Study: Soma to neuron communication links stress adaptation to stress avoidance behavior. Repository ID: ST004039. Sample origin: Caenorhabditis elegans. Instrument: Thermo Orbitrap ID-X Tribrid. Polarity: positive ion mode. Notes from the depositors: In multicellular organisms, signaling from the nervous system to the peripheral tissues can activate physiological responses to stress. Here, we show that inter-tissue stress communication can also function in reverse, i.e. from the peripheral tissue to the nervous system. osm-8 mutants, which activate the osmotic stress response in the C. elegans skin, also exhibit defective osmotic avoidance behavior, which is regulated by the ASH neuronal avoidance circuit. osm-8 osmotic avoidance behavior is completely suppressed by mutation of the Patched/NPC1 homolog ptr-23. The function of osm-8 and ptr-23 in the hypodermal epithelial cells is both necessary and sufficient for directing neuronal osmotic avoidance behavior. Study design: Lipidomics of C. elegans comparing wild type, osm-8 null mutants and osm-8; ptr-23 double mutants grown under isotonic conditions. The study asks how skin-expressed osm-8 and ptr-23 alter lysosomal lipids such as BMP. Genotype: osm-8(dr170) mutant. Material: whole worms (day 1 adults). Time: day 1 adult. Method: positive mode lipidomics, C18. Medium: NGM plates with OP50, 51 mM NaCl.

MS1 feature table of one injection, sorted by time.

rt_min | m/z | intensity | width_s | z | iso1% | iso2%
1.76 | 407.2477 | 1.2e5 | 44 | - | - | -
1.76 | 391.3207 | 1.2e5 | 34 | - | - | -
1.76 | 412.3787 | 1.1e5 | 29 | - | - | -
1.76 | 660.4895 | 9.7e4 | 15 | - | - | -
1.79 | 256.2272 | 6.3e5 | 11 | 1 | 18 | -
1.79 | 450.2044 | 4.6e5 | 12 | 1 | 32 | 41
1.79 | 367.3208 | 2.4e5 | 17 | - | - | -
1.79 | 491.2310 | 2.3e5 | 11 | - | - | -
1.79 | 572.4370 | 1.9e5 | 17 | - | - | -
1.79 | 616.4634 | 1.7e5 | 17 | - | - | -
1.79 | 311.1464 | 1.5e5 | 53 | - | - | -
1.79 | 294.8612 | 1.2e5 | 9 | - | - | -
1.79 | 421.2634 | 1.0e5 | 40 | - | - | -
1.79 | 273.1699 | 9.9e4 | 47 | - | - | -
1.79 | 406.2073 | 9.4e4 | 109 | - | - | -
1.81 | 472.2906 | 8.8e5 | 12 | 1 | 32 | -
1.81 | 267.2319 | 7.2e5 | 17 | 1 | 20 | -
1.81 | 564.3063 | 3.2e5 | 12 | 1 | 42 | -
1.81 | 323.2217 | 2.3e5 | 75 | - | - | -
1.81 | 418.2801 | 2.2e5 | 72 | - | - | -
1.81 | 341.1571 | 1.8e5 | 114 | - | - | -
1.81 | 904.5509 | 1.6e5 | 14 | - | - | -
1.81 | 490.3012 | 1.6e5 | 49 | - | - | -
1.81 | 414.3579 | 1.2e5 | 36 | - | - | -
1.81 | 357.1909 | 1.1e5 | 145 | - | - | -
1.81 | 319.2267 | 1.0e5 | 41 | - | - | -
1.81 | 410.2749 | 1.0e5 | 29 | - | - | -
1.81 | 443.2922 | 1.0e5 | 9 | - | - | -
1.81 | 350.2539 | 9.6e4 | 40 | - | - | -
1.81 | 309.1308 | 9.6e4 | 18 | - | - | -
1.84 | 323.2582 | 8.3e5 | 23 | 1 | 25 | -
1.84 | 480.3084 | 4.9e5 | 9 | 1 | 25 | -
1.84 | 528.4108 | 2.3e5 | 18 | - | - | -
1.84 | 434.2383 | 2.0e5 | 50 | - | - | -
1.84 | 342.3004 | 2.0e5 | 46 | - | - | -
1.84 | 274.2742 | 1.6e5 | 94 | - | - | -
1.84 | 332.1705 | 1.5e5 | 44 | - | - | -
1.84 | 285.2062 | 1.2e5 | 27 | - | - | -
1.84 | 488.2856 | 1.2e5 | 47 | - | - | -
1.84 | 276.1806 | 1.2e5 | 50 | - | - | -
1.84 | 300.2534 | 1.1e5 | 33 | - | - | -
1.84 | 383.2050 | 1.1e5 | 116 | - | - | -
1.89 | 561.3642 | 8.2e5 | 14 | 2 | 63 | -
1.89 | 390.2124 | 2.1e5 | 55 | - | - | -
1.89 | 340.2848 | 2.1e5 | 15 | - | - | -
1.89 | 323.1465 | 1.5e5 | 137 | - | - | -
1.89 | 425.2147 | 1.5e5 | 117 | - | - | -
1.89 | 381.1884 | 1.3e5 | 117 | - | - | -
1.89 | 288.2323 | 1.1e5 | 6 | - | - | -
1.89 | 374.5787 | 1.0e5 | 11 | - | - | -
1.89 | 492.3163 | 1.0e5 | 14 | - | - | -
1.91 | 640.3613 | 5.3e5 | 21 | 1 | 47 | -
1.91 | 440.3583 | 3.6e5 | 15 | 1 | 30 | -
1.91 | 1121.7214 | 3.2e5 | 14 | 1 | 74 | -
1.91 | 430.9607 | 1.5e5 | 26 | 3 | 75 | -
1.94 | 357.2148 | 5.1e5 | 9 | 2 | 46 | -
1.94 | 735.4041 | 4.0e5 | 9 | - | - | -
1.94 | 374.3266 | 3.6e5 | 11 | - | - | -
1.94 | 645.9377 | 3.1e5 | 18 | 2 | 84 | -
1.94 | 484.3845 | 2.6e5 | 18 | - | - | -
1.94 | 742.4772 | 1.5e5 | 9 | - | - | -
1.94 | 313.1436 | 1.5e5 | 12 | - | - | -
1.94 | 411.3107 | 1.2e5 | 23 | - | - | -
1.94 | 377.3051 | 1.1e5 | 21 | - | - | -
1.94 | 410.3267 | 1.0e5 | 27 | - | - | -
1.94 | 672.3874 | 1.0e5 | 15 | - | - | -
1.97 | 396.3321 | 3.7e5 | 14 | - | - | -
1.97 | 476.2769 | 3.1e5 | 11 | 1 | 31 | -
1.97 | 286.2742 | 2.0e5 | 14 | - | - | -
1.97 | 268.2636 | 1.9e5 | 11 | - | - | -
1.97 | 281.1655 | 1.3e5 | 9 | - | - | -
1.99 | 567.3641 | 8.7e5 | 12 | 1 | 38 | -
1.99 | 335.2794 | 3.3e5 | 18 | 1 | 23 | -
1.99 | 605.3899 | 1.6e5 | 40 | - | - | -
1.99 | 598.8843 | 1.4e5 | 18 | - | - | -
1.99 | 654.3768 | 1.2e5 | 17 | - | - | -
1.99 | 377.2366 | 1.1e5 | 36 | - | - | -
1.99 | 409.2948 | 1.0e5 | 15 | - | - | -
2.02 | 328.2038 | 4.1e5 | 12 | 1 | 18 | -
2.02 | 468.3086 | 3.7e5 | 9 | 1 | 29 | -
2.02 | 286.1568 | 2.9e5 | 11 | - | - | -
2.02 | 352.3059 | 2.8e5 | 14 | - | - | -
2.02 | 336.3110 | 1.9e5 | 14 | - | - | -
2.02 | 373.2618 | 1.7e5 | 8 | - | - | -
2.02 | 483.2563 | 1.2e5 | 97 | - | - | -
2.02 | 382.2955 | 1.0e5 | 18 | - | - | -
2.04 | 291.2531 | 8.0e5 | 14 | 1 | 16 | -
2.04 | 269.2476 | 4.6e5 | 17 | 1 | 20 | -
2.04 | 308.2796 | 2.6e5 | 15 | - | - | -
2.04 | 357.2613 | 1.4e5 | 15 | - | - | -
2.04 | 279.1482 | 1.4e5 | 9 | - | - | -
2.04 | 398.3630 | 1.1e5 | 50 | - | - | -
2.04 | 289.1540 | 1.0e5 | 6 | - | - | -
2.07 | 334.1782 | 3.9e5 | 12 | - | - | -
2.07 | 616.3609 | 2.2e5 | 20 | 1 | 43 | -
2.07 | 506.3235 | 2.0e5 | 9 | - | - | -
2.07 | 698.4031 | 1.5e5 | 32 | - | - | -
2.09 | 301.1286 | 1.7e5 | 14 | - | - | -
2.09 | 371.2226 | 1.2e5 | 8 | - | - | -
2.09 | 605.8920 | 1.1e5 | 41 | - | - | -
2.09 | 718.5309 | 1.0e5 | 14 | - | - | -
2.12 | 349.2408 | 5.8e5 | 11 | 1 | 19 | -
2.12 | 666.3770 | 3.0e5 | 17 | 1 | 31 | -
2.12 | 377.1273 | 2.5e5 | 17 | - | - | -
2.12 | 301.1322 | 1.6e5 | 9 | - | - | -
2.12 | 326.2691 | 1.4e5 | 27 | - | - | -
2.12 | 338.2327 | 1.3e5 | 18 | - | - | -
2.14 | 279.1512 | 3.3e5 | 11 | - | - | -
2.14 | 426.2620 | 1.4e5 | 6 | - | - | -
2.14 | 303.1932 | 1.2e5 | 18 | - | - | -
2.14 | 798.3912 | 1.2e5 | 12 | - | - | -
2.14 | 682.3716 | 1.1e5 | 18 | - | - | -
2.17 | 395.1000 | 5.0e5 | 18 | 1 | 22 | 34
2.17 | 452.2773 | 3.7e5 | 8 | 1 | 31 | -
2.17 | 331.2481 | 1.4e5 | 9 | - | - | -
2.17 | 674.5049 | 1.3e5 | 18 | - | - | -
2.19 | 399.2506 | 8.2e5 | 12 | 1 | 18 | -
2.19 | 502.2927 | 5.3e5 | 8 | - | - | -
2.19 | 332.3312 | 2.9e5 | 9 | 1 | 26 | -
2.19 | 630.4790 | 2.0e5 | 17 | - | - | -
2.19 | 366.2638 | 2.0e5 | 17 | - | - | -
2.19 | 265.1438 | 1.6e5 | 26 | - | - | -
2.19 | 421.2329 | 1.3e5 | 8 | - | - | -
2.19 | 294.2429 | 1.1e5 | 29 | - | - | -
2.19 | 513.2671 | 9.4e4 | 65 | - | - | -
2.22 | 586.4528 | 2.5e5 | 17 | - | - | -
2.22 | 258.2428 | 2.4e5 | 11 | - | - | -
2.24 | 273.1849 | 1.0e5 | 8 | - | - | -
2.27 | 432.3107 | 4.4e5 | 6 | - | - | -
2.27 | 692.3920 | 1.7e5 | 20 | - | - | -
2.27 | 812.4218 | 1.6e5 | 6 | - | - | -
2.27 | 634.3707 | 1.2e5 | 12 | - | - | -
2.27 | 566.3180 | 1.1e5 | 68 | - | - | -
2.27 | 316.2483 | 1.1e5 | 70 | - | - | -
2.29 | 318.1912 | 8.4e5 | 507 | - | - | -
2.29 | 295.2632 | 3.7e5 | 21 | - | - | -
2.29 | 542.4264 | 3.0e5 | 20 | 1 | 28 | -
2.29 | 391.3208 | 2.3e5 | 23 | 1 | 28 | -
2.29 | 351.2894 | 2.3e5 | 30 | - | - | -
2.29 | 351.2530 | 2.0e5 | 30 | - | - | -
2.29 | 520.8170 | 1.5e5 | 14 | - | - | -
2.29 | 320.2586 | 9.8e4 | 11 | - | - | -
2.32 | 440.2773 | 3.5e5 | 8 | - | - | -
2.32 | 498.4001 | 3.5e5 | 18 | 1 | 32 | -
2.32 | 598.3823 | 2.3e5 | 6 | - | - | -
2.32 | 269.1388 | 1.5e5 | 116 | - | - | -
2.32 | 740.4732 | 1.4e5 | 23 | - | - | -
2.32 | 636.3866 | 1.2e5 | 9 | - | - | -
2.35 | 454.3740 | 4.6e5 | 18 | 1 | 23 | -
2.35 | 345.1909 | 1.5e5 | 90 | - | - | -
2.35 | 424.3423 | 1.5e5 | 11 | - | - | -
2.35 | 415.3031 | 1.4e5 | 21 | - | - | -
2.35 | 690.4648 | 1.2e5 | 33 | - | - | -
2.35 | 410.2748 | 1.1e5 | 70 | - | - | -
2.35 | 1040.6266 | 9.9e4 | 15 | - | - | -
2.35 | 396.3473 | 9.7e4 | 65 | - | - | -
2.37 | 502.2927 | 7.0e5 | 8 | 1 | 30 | -
2.37 | 300.3262 | 3.5e5 | 11 | - | - | -
2.37 | 642.3770 | 2.8e5 | 24 | 1 | 46 | -
2.37 | 706.4077 | 2.0e5 | 17 | 1 | 50 | -
2.37 | 339.1415 | 1.7e5 | 64 | - | - | -
2.37 | 504.3058 | 1.2e5 | 6 | - | - | -
2.37 | 393.3212 | 1.2e5 | 15 | - | - | -
2.37 | 564.3384 | 9.3e4 | 49 | - | - | -
2.40 | 682.4081 | 2.6e5 | 23 | 1 | 48 | -
2.40 | 416.3371 | 1.1e5 | 116 | - | - | -
2.42 | 522.2911 | 1.1e5 | 70 | - | - | -
2.42 | 388.3423 | 1.1e5 | 20 | - | - | -
2.42 | 488.2854 | 1.0e5 | 81 | - | - | -
2.42 | 350.2538 | 9.3e4 | 41 | - | - | -
2.45 | 410.3477 | 5.2e5 | 18 | 1 | 22 | -
2.45 | 513.8092 | 3.8e5 | 6 | - | - | -
2.45 | 674.4025 | 2.9e5 | 15 | 1 | 34 | -
2.45 | 500.2749 | 2.4e5 | 11 | - | - | -
2.45 | 1026.6111 | 2.2e5 | 6 | 1 | 62 | -
2.45 | 368.2280 | 1.4e5 | 56 | - | - | -
2.45 | 345.1520 | 1.2e5 | 117 | - | - | -
2.45 | 388.3059 | 9.8e4 | 20 | - | - | -
2.45 | 412.3786 | 9.5e4 | 43 | - | - | -
2.47 | 349.2949 | 4.3e5 | 17 | 1 | 21 | -
2.47 | 366.3214 | 3.9e5 | 18 | - | - | -
2.47 | 350.3266 | 3.4e5 | 17 | - | - | -
2.47 | 337.2738 | 3.3e5 | 11 | - | - | -
2.47 | 655.9001 | 2.2e5 | 18 | - | - | -
2.47 | 272.2948 | 2.2e5 | 9 | - | - | -
2.47 | 371.2769 | 1.8e5 | 17 | - | - | -
2.47 | 394.3527 | 1.7e5 | 23 | - | - | -
2.47 | 294.1912 | 1.5e5 | 88 | - | - | -
2.47 | 581.3795 | 1.5e5 | 6 | - | - | -
2.47 | 314.1963 | 1.3e5 | 82 | - | - | -
2.50 | 296.2585 | 3.4e5 | 11 | - | - | -
2.50 | 320.2068 | 3.3e5 | 438 | - | - | -
2.50 | 322.2953 | 2.9e5 | 14 | - | - | -
2.50 | 542.3218 | 2.5e5 | 9 | - | - | -
2.50 | 414.3215 | 1.7e5 | 47 | - | - | -
2.50 | 444.3318 | 1.1e5 | 73 | - | - | -
2.50 | 688.5205 | 1.1e5 | 17 | - | - | -
2.50 | 461.2738 | 1.0e5 | 49 | - | - | -
2.50 | 756.4441 | 9.9e4 | 14 | - | - | -
2.50 | 536.3432 | 9.7e4 | 58 | - | - | -
2.50 | 432.3319 | 9.6e4 | 33 | - | - | -
2.52 | 440.2773 | 3.9e5 | 8 | - | - | -
2.52 | 327.2505 | 3.2e5 | 15 | - | - | -
2.52 | 644.4944 | 1.5e5 | 20 | - | - | -
2.52 | 520.3120 | 1.5e5 | 90 | - | - | -
2.52 | 504.3170 | 1.3e5 | 35 | - | - | -
2.52 | 739.9717 | 1.2e5 | 35 | - | - | -
2.55 | 580.3600 | 3.2e5 | 14 | 1 | 32 | -
2.55 | 261.2425 | 2.1e5 | 17 | - | - | -
2.55 | 502.2741 | 2.1e5 | 14 | - | - | -
2.55 | 668.3927 | 1.2e5 | 46 | - | - | -
2.55 | 273.1850 | 1.2e5 | 9 | - | - | -
2.55 | 502.3375 | 1.2e5 | 58 | - | - | -
2.55 | 365.2369 | 9.8e4 | 29 | - | - | -
2.57 | 258.2217 | 4.4e5 | 12 | - | - | -
2.57 | 678.4788 | 1.2e5 | 9 | - | - | -
2.57 | 604.3594 | 1.0e5 | 9 | - | - | -
2.57 | 409.2627 | 9.8e4 | 29 | - | - | -
2.57 | 450.2334 | 9.7e4 | 59 | - | - | -
2.60 | 372.3473 | 4.5e5 | 14 | - | - | -
2.60 | 655.3983 | 3.1e5 | 26 | - | - | -
2.60 | 622.3707 | 3.0e5 | 9 | 1 | 42 | -
2.60 | 842.4536 | 2.1e5 | 9 | - | - | -
2.60 | 326.3782 | 2.1e5 | 8 | - | - | -
2.60 | 634.4526 | 2.0e5 | 14 | - | - | -
2.60 | 692.4126 | 1.2e5 | 11 | - | - | -
2.60 | 421.2631 | 1.2e5 | 62 | - | - | -
2.62 | 556.4421 | 2.8e5 | 20 | 1 | 31 | -
2.62 | 394.3295 | 1.5e5 | 15 | - | - | -
2.62 | 424.2542 | 1.5e5 | 62 | - | - | -
2.62 | 291.2320 | 1.5e5 | 24 | - | - | -
2.62 | 354.3368 | 1.4e5 | 35 | - | - | -
2.62 | 414.2851 | 1.2e5 | 70 | - | - | -
2.62 | 689.9636 | 1.0e5 | 49 | - | - | -
2.62 | 420.2956 | 9.7e4 | 70 | - | - | -
2.62 | 353.3050 | 9.3e4 | 68 | - | - | -
2.65 | 618.3764 | 6.8e5 | 24 | 1 | 38 | -
2.65 | 412.3422 | 5.9e5 | 9 | 1 | 24 | -
2.65 | 600.4684 | 2.1e5 | 23 | - | - | -
2.65 | 460.3267 | 1.4e5 | 36 | - | - | -
2.65 | 472.3633 | 1.3e5 | 49 | - | - | -
2.65 | 372.3109 | 1.2e5 | 53 | - | - | -
2.65 | 258.2792 | 1.1e5 | 11 | - | - | -
2.65 | 357.1521 | 1.1e5 | 113 | - | - | -
2.65 | 387.1996 | 9.5e4 | 96 | - | - | -
2.67 | 590.4265 | 1.8e5 | 14 | - | - | -
2.67 | 506.3326 | 1.7e5 | 64 | - | - | -
2.67 | 359.2066 | 1.5e5 | 143 | - | - | -
2.67 | 400.2331 | 1.2e5 | 82 | - | - | -
2.67 | 476.3218 | 1.2e5 | 62 | - | - | -
2.67 | 350.2902 | 1.1e5 | 9 | - | - | -
2.70 | 512.4157 | 3.2e5 | 24 | 1 | 28 | 22
2.70 | 502.3739 | 1.9e5 | 23 | - | - | -
2.70 | 403.2327 | 1.5e5 | 29 | - | - | -
2.70 | 284.3312 | 1.5e5 | 9 | - | - | -
2.70 | 708.4237 | 1.2e5 | 30 | - | - | -
2.70 | 636.3858 | 1.2e5 | 9 | - | - | -
2.70 | 370.3317 | 1.2e5 | 33 | - | - | -
2.70 | 365.3051 | 1.2e5 | 67 | - | - | -
2.70 | 449.2946 | 1.0e5 | 76 | - | - | -
2.70 | 502.3015 | 9.6e4 | 56 | - | - | -
2.73 | 445.6362 | 4.2e5 | 15 | 3 | 81 | -
2.73 | 506.2866 | 3.6e5 | 11 | - | - | -
2.73 | 564.2951 | 3.3e5 | 8 | 1 | 32 | -
2.73 | 592.3269 | 2.8e5 | 9 | 1 | 51 | -
2.73 | 1334.8939 | 2.7e5 | 15 | 1 | 68 | 31
2.73 | 546.4001 | 2.3e5 | 15 | 1 | 37 | -
2.73 | 518.3323 | 1.4e5 | 91 | - | - | -
2.73 | 367.1728 | 1.2e5 | 145 | - | - | -
2.73 | 532.3117 | 1.1e5 | 105 | - | - | -
2.73 | 820.4599 | 1.1e5 | 8 | - | - | -
2.73 | 391.2524 | 1.1e5 | 75 | - | - | -
2.73 | 424.3782 | 1.0e5 | 38 | - | - | -
2.73 | 436.2904 | 9.9e4 | 56 | - | - | -
2.73 | 370.2590 | 9.7e4 | 52 | - | - | -
2.75 | 1165.7472 | 8.9e5 | 15 | 1 | 72 | -
2.75 | 571.3267 | 2.2e5 | 8 | - | - | -
2.75 | 306.2403 | 1.6e5 | 9 | - | - | -
2.75 | 283.2271 | 1.2e5 | 15 | - | - | -
2.75 | 464.3217 | 1.1e5 | 55 | - | - | -
2.75 | 492.3161 | 1.1e5 | 41 | - | - | -
2.75 | 405.2680 | 1.0e5 | 62 | - | - | -
2.78 | 662.4029 | 5.1e5 | 12 | 1 | 36 | -
2.78 | 389.2539 | 2.3e5 | 14 | 3 | 71 | -
2.78 | 488.2743 | 1.7e5 | 11 | - | - | -
2.78 | 700.4182 | 1.6e5 | 32 | - | - | -
2.78 | 289.1647 | 1.2e5 | 129 | - | - | -
2.78 | 410.3625 | 1.1e5 | 38 | - | - | -
2.78 | 274.2014 | 1.0e5 | 70 | - | - | -
2.78 | 401.2163 | 1.0e5 | 70 | - | - | -
2.80 | 424.3634 | 3.9e5 | 24 | 1 | 29 | -
2.80 | 402.2487 | 3.0e5 | 437 | - | - | -
2.80 | 325.2738 | 2.9e5 | 9 | - | - | -
2.80 | 908.6206 | 1.3e5 | 6 | - | - | -
2.80 | 442.3527 | 1.1e5 | 55 | - | - | -
2.80 | 458.3114 | 1.1e5 | 61 | - | - | -
2.80 | 325.1627 | 1.1e5 | 122 | - | - | -
2.80 | 444.3685 | 1.0e5 | 38 | - | - | -
2.80 | 327.2895 | 9.9e4 | 11 | - | - | -
2.80 | 746.5622 | 9.3e4 | 17 | - | - | -
2.83 | 468.3895 | 3.8e5 | 23 | 1 | 28 | -
2.83 | 458.3477 | 2.3e5 | 21 | - | - | -
2.83 | 764.4337 | 2.0e5 | 11 | - | - | -
2.83 | 376.2693 | 1.7e5 | 85 | - | - | -
2.83 | 660.3868 | 1.6e5 | 30 | - | - | -
2.83 | 714.4343 | 1.3e5 | 14 | - | - | -
2.83 | 429.3188 | 1.1e5 | 20 | - | - | -
2.83 | 522.2911 | 9.7e4 | 56 | - | - | -
2.83 | 454.8140 | 9.5e4 | 6 | - | - | -
2.85 | 530.3218 | 5.6e5 | 9 | 1 | 33 | -
2.85 | 363.3106 | 2.9e5 | 20 | - | - | -
2.85 | 594.3760 | 2.4e5 | 12 | - | - | -
2.85 | 538.3128 | 2.0e5 | 6 | - | - | -
2.85 | 702.5361 | 1.8e5 | 24 | - | - | -
2.85 | 310.2822 | 1.5e5 | 32 | - | - | -
2.85 | 568.3346 | 1.2e5 | 14 | - | - | -
2.85 | 486.3579 | 1.2e5 | 32 | - | - | -
2.85 | 299.2581 | 1.2e5 | 32 | - | - | -
2.85 | 480.3169 | 9.5e4 | 46 | - | - | -
2.85 | 622.3709 | 9.5e4 | 9 | - | - | -
2.88 | 307.2632 | 3.3e5 | 30 | 1 | 28 | -
2.88 | 380.3371 | 3.0e5 | 23 | - | - | -
2.88 | 592.3600 | 2.7e5 | 14 | 1 | 41 | -
2.88 | 441.3001 | 2.1e5 | 33 | - | - | -
2.88 | 506.2965 | 1.8e5 | 64 | - | - | -
2.88 | 393.7552 | 1.5e5 | 11 | - | - | -
2.88 | 608.3934 | 1.3e5 | 12 | - | - | -
2.88 | 408.3685 | 1.2e5 | 24 | - | - | -
2.88 | 283.2632 | 1.1e5 | 55 | - | - | -
2.90 | 786.5032 | 5.4e5 | 11 | 1 | 48 | 33
2.90 | 400.3422 | 3.1e5 | 9 | - | - | -
2.90 | 534.3275 | 1.9e5 | 39 | - | - | -
2.90 | 366.2486 | 1.5e5 | 58 | - | - | -
2.90 | 272.2584 | 1.5e5 | 9 | - | - | -
2.90 | 382.2436 | 1.1e5 | 75 | - | - | -
2.90 | 870.5123 | 9.4e4 | 27 | - | - | -
2.93 | 309.2789 | 6.1e5 | 32 | - | - | -
2.93 | 614.4839 | 3.5e5 | 24 | 1 | 33 | -
2.93 | 570.8251 | 3.1e5 | 11 | - | - | -
2.93 | 658.5100 | 2.2e5 | 23 | 1 | 48 | -
2.93 | 336.3110 | 2.1e5 | 23 | - | - | -
2.93 | 645.3970 | 2.1e5 | 26 | - | - | -
2.93 | 536.3064 | 1.3e5 | 61 | - | - | -
2.93 | 297.2789 | 1.2e5 | 40 | - | - | -
2.93 | 385.2927 | 1.2e5 | 21 | - | - | -
2.93 | 308.2068 | 1.2e5 | 68 | - | - | -
2.93 | 624.3869 | 1.0e5 | 9 | - | - | -
2.93 | 498.4155 | 9.5e4 | 27 | - | - | -
2.95 | 694.4287 | 2.8e5 | 11 | 1 | 47 | -
2.95 | 322.2742 | 2.0e5 | 11 | - | - | -
2.95 | 610.3710 | 1.7e5 | 11 | - | - | -
2.95 | 528.4049 | 1.3e5 | 26 | - | - | -
2.95 | 365.2369 | 1.0e5 | 17 | - | - | -
2.98 | 636.3870 | 7.2e5 | 8 | 1 | 37 | -
2.98 | 319.2844 | 5.8e5 | 23 | 1 | 23 | -
2.98 | 364.3423 | 2.4e5 | 21 | - | - | -
2.98 | 353.1571 | 1.1e5 | 61 | - | - | -
3.00 | 644.3931 | 5.2e5 | 27 | - | - | -
3.00 | 492.3247 | 4.2e5 | 8 | - | - | -
3.00 | 423.2199 | 3.0e5 | 15 | - | - | -
3.00 | 360.2018 | 2.5e5 | 440 | - | - | -
3.00 | 732.4446 | 2.2e5 | 11 | - | - | -
3.00 | 710.4233 | 1.9e5 | 14 | - | - | -
3.00 | 341.2663 | 1.6e5 | 23 | - | - | -
3.00 | 488.3219 | 1.4e5 | 84 | - | - | -
3.00 | 347.2260 | 1.3e5 | 75 | - | - | -
3.00 | 482.2962 | 1.3e5 | 79 | - | - | -
3.00 | 632.8770 | 1.3e5 | 15 | - | - | -
3.00 | 539.2825 | 9.4e4 | 14 | - | - | -
3.03 | 615.3464 | 6.8e5 | 18 | 1 | 42 | -
3.03 | 570.4578 | 4.1e5 | 30 | 1 | 30 | -
3.03 | 579.2749 | 3.0e5 | 17 | 1 | 38 | -
3.03 | 630.3829 | 1.2e5 | 14 | - | - | -
3.03 | 432.3320 | 1.0e5 | 24 | - | - | -
3.03 | 324.2018 | 9.7e4 | 11 | - | - | -
3.03 | 671.4117 | 9.3e4 | 14 | - | - | -
3.05 | 355.2115 | 1.0e5 | 29 | - | - | -
3.05 | 504.2804 | 9.5e4 | 73 | - | - | -
3.08 | 426.3579 | 6.4e5 | 9 | 1 | 29 | -
3.08 | 702.9533 | 6.3e5 | 12 | - | - | -
3.08 | 557.2930 | 4.9e5 | 15 | 1 | 31 | -
3.08 | 526.4314 | 4.9e5 | 35 | 1 | 37 | -
3.08 | 275.2581 | 2.8e5 | 21 | - | - | -
3.08 | 494.2868 | 2.2e5 | 6 | - | - | -
3.08 | 692.4128 | 1.5e5 | 21 | - | - | -
3.08 | 336.2381 | 1.5e5 | 39 | - | - | -
3.08 | 622.4086 | 1.3e5 | 21 | - | - | -
3.08 | 426.2699 | 1.0e5 | 56 | - | - | -
3.08 | 548.3432 | 9.8e4 | 55 | - | - | -
3.08 | 439.2303 | 9.4e4 | 11 | - | - | -
3.11 | 370.3680 | 3.3e5 | 6 | - | - | -
3.11 | 363.2210 | 2.4e5 | 87 | - | - | -
3.11 | 788.0282 | 2.0e5 | 14 | - | - | -
3.11 | 550.3225 | 1.3e5 | 85 | - | - | -
3.11 | 487.3612 | 1.2e5 | 26 | - | - | -
3.11 | 429.3000 | 1.0e5 | 8 | - | - | -
3.13 | 389.2539 | 2.4e5 | 8 | 3 | 60 | -
3.13 | 670.4081 | 2.3e5 | 24 | - | - | -
3.13 | 525.3538 | 1.9e5 | 18 | 3 | 101 | -
3.13 | 342.2276 | 1.1e5 | 62 | - | - | -
